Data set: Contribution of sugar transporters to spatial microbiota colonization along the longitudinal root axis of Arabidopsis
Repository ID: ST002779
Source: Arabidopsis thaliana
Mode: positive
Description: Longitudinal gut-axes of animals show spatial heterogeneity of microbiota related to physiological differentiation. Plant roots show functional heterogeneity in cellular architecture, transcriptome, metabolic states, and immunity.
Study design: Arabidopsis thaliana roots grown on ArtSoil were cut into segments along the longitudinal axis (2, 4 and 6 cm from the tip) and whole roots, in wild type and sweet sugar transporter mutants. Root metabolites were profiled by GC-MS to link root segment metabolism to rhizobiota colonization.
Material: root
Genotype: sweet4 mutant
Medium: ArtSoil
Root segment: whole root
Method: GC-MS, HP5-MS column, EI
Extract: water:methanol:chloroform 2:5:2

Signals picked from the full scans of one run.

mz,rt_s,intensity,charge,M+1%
102.0,391,2.7e3,-,-
155.0,394,3.2e3,-,-
95.0,394,1.6e3,-,-
173.0,394,3.0e3,-,-
187.1,397,2.5e3,-,-
280.0,397,1.8e3,-,-
198.0,397,2.3e3,-,-
117.0,397,1.1e4,-,-
145.0,397,1.1e4,-,-
159.0,397,1.0e4,-,-
129.0,397,9.6e3,-,-
115.1,397,7.3e3,-,-
160.1,397,5.1e3,-,-
146.1,397,4.8e3,-,-
111.0,397,4.7e3,-,-
173.1,397,3.7e3,-,-
67.0,397,3.5e3,-,-
144.0,397,1.9e3,-,-
114.0,397,1.8e3,-,-
143.0,397,6.0e3,-,-
109.1,397,4.8e3,-,-
95.0,397,1.9e3,-,-
113.1,398,1.0e4,-,-
84.1,398,6.3e3,-,-
99.0,398,2.7e3,-,-
70.1,398,8.9e3,-,-
112.1,398,2.4e3,-,-
98.0,398,1.9e3,-,-
136.0,399,8.6e3,-,-
151.0,400,7.0e3,-,-
152.0,400,2.4e3,-,-
244.0,400,1.1e4,1,19
274.0,400,2.4e3,1,17
112.1,401,2.1e3,-,-
100.0,401,4.8e3,-,-
101.1,401,2.6e3,-,-
114.0,401,1.6e3,-,-
190.1,401,6.7e3,-,-
218.1,401,3.6e3,-,-
94.0,401,3.2e3,-,-
191.0,401,2.6e3,-,-
128.0,401,2.2e3,-,-
101.9,402,2.3e3,-,-
84.1,402,2.3e3,-,-
71.1,402,9.3e3,-,-
85.1,402,5.7e3,-,-
204.0,402,3.7e3,1,19
218.0,405,1.6e3,-,-
217.1,405,2.0e3,-,-
66.9,407,2.1e3,-,-
155.0,407,2.5e3,1,19
214.0,410,5.3e3,1,18
198.0,410,1.9e3,-,-
120.0,410,2.4e3,-,-
225.0,412,9.8e3,1,25
155.0,412,9.6e3,1,14
240.0,412,8.9e3,1,17
332.1,412,6.9e3,1,20
221.1,412,5.2e3,1,23
88.0,412,4.4e3,-,-
205.0,412,3.9e3,-,-
279.1,412,1.5e3,-,-
105.0,412,6.7e3,-,-
278.1,412,4.4e3,-,-
151.0,412,1.8e3,-,-
208.9,412,1.5e3,1,25
103.0,412,7.3e3,-,-
204.1,412,3.2e3,-,-
104.0,412,2.2e3,-,-
176.0,412,2.1e3,-,-
111.0,412,5.4e3,-,-
71.0,412,4.7e3,-,-
109.0,412,2.6e3,-,-
113.0,412,2.4e3,-,-
96.1,413,1.3e4,-,-
124.1,413,1.1e4,1,14
122.1,413,1.0e4,-,-
81.1,413,9.9e3,-,-
95.0,413,9.7e3,-,-
138.1,413,9.6e3,-,-
67.1,413,9.1e3,-,-
123.1,413,7.7e3,-,-
80.0,413,7.1e3,-,-
94.1,413,6.6e3,-,-
68.1,413,5.3e3,-,-
112.1,413,5.1e3,-,-
93.0,413,4.3e3,-,-
101.0,413,3.6e3,-,-
121.0,413,3.4e3,-,-
114.0,413,3.1e3,-,-
168.1,413,1.6e3,-,-
141.1,413,7.2e3,-,-
108.0,413,4.8e3,-,-
65.0,413,2.3e3,-,-
325.1,415,9.5e3,1,34
248.9,415,2.8e3,1,27
192.9,415,2.4e3,-,-
265.0,415,4.3e3,-,-
207.9,415,1.6e3,-,-
146.1,415,3.2e3,-,-
228.0,416,8.5e3,1,18
129.0,416,3.6e3,-,-
140.1,416,3.0e3,-,-
82.1,417,1.3e4,-,-
96.1,417,1.2e4,-,-
124.1,417,1.1e4,1,14
81.0,417,1.0e4,-,-
67.0,417,9.4e3,-,-
138.1,417,8.9e3,-,-
122.1,417,8.3e3,-,-
123.1,417,7.6e3,-,-
95.1,417,7.5e3,-,-
141.1,417,6.8e3,-,-
80.0,417,6.5e3,-,-
94.0,417,6.3e3,-,-
112.1,417,5.0e3,-,-
108.0,417,4.8e3,-,-
111.0,417,4.5e3,-,-
93.0,417,4.2e3,-,-
121.0,417,3.5e3,-,-
101.0,417,3.5e3,-,-
65.0,417,2.1e3,-,-
115.0,418,3.3e3,-,-
182.0,418,2.0e3,-,-
251.1,419,1.1e4,-,-
113.0,419,7.4e3,-,-
252.0,419,2.5e3,-,-
167.0,419,1.8e3,-,-
196.0,419,1.5e3,-,-
171.0,419,8.7e3,1,14
68.0,419,7.9e3,-,-
210.0,419,7.8e3,-,-
212.1,419,6.8e3,1,20
120.0,419,3.1e3,-,-
195.0,419,2.7e3,-,-
143.0,420,5.6e3,-,-
109.0,420,4.8e3,-,-
114.0,420,4.2e3,-,-
156.1,420,4.2e3,-,-
220.0,420,3.7e3,-,-
99.0,420,3.3e3,-,-
102.0,420,2.9e3,-,-
161.0,420,1.9e3,-,-
144.0,420,1.6e3,-,-
158.0,420,1.5e3,-,-
206.0,420,1.7e3,-,-
190.0,420,3.4e3,-,-
219.0,420,2.0e3,-,-
175.0,420,1.5e3,-,-
204.0,421,1.6e3,-,-
189.0,421,1.6e3,-,-
173.0,421,4.0e3,1,15
145.0,421,3.3e3,-,-
169.0,422,4.9e3,1,14
125.0,422,6.7e3,-,-
95.0,422,2.5e3,-,-
161.9,422,1.7e3,-,-
225.0,422,4.3e3,-,-
221.0,422,3.2e3,1,24
205.0,422,3.0e3,-,-
121.9,424,2.5e3,-,-
151.0,424,2.4e3,-,-
92.0,424,2.2e3,-,-
150.0,425,7.7e3,-,-
137.0,427,1.6e3,-,-
71.1,428,1.4e4,-,-
188.0,428,1.1e4,-,-
164.0,428,9.5e3,-,-
176.0,428,9.3e3,-,-
189.0,428,5.6e3,-,-
143.0,428,5.0e3,-,-
151.0,428,5.0e3,-,-
165.0,428,3.9e3,1,21
224.0,428,1.8e3,-,-
158.0,428,1.1e4,-,-
85.0,428,8.2e3,-,-
99.0,428,7.9e3,-,-
113.0,428,6.2e3,-,-
114.0,428,5.7e3,-,-
129.0,428,3.6e3,-,-
128.0,428,1.9e3,-,-
177.0,429,4.3e3,1,21
154.0,429,2.5e3,-,-
250.9,429,2.5e3,-,-
339.0,429,2.3e3,1,34
125.0,429,1.9e3,-,-
248.9,429,1.8e3,1,27
323.0,429,1.8e3,-,-
81.0,429,1.1e4,-,-
111.0,429,7.1e3,-,-
109.0,429,2.4e3,-,-
83.0,429,2.3e3,-,-
142.0,430,1.3e4,-,-
112.0,430,3.5e3,-,-
113.0,430,9.6e3,-,-
84.0,430,4.1e3,-,-
98.0,430,3.4e3,-,-
101.0,432,8.5e3,-,-
129.0,432,5.0e3,-,-
116.0,432,4.4e3,-,-
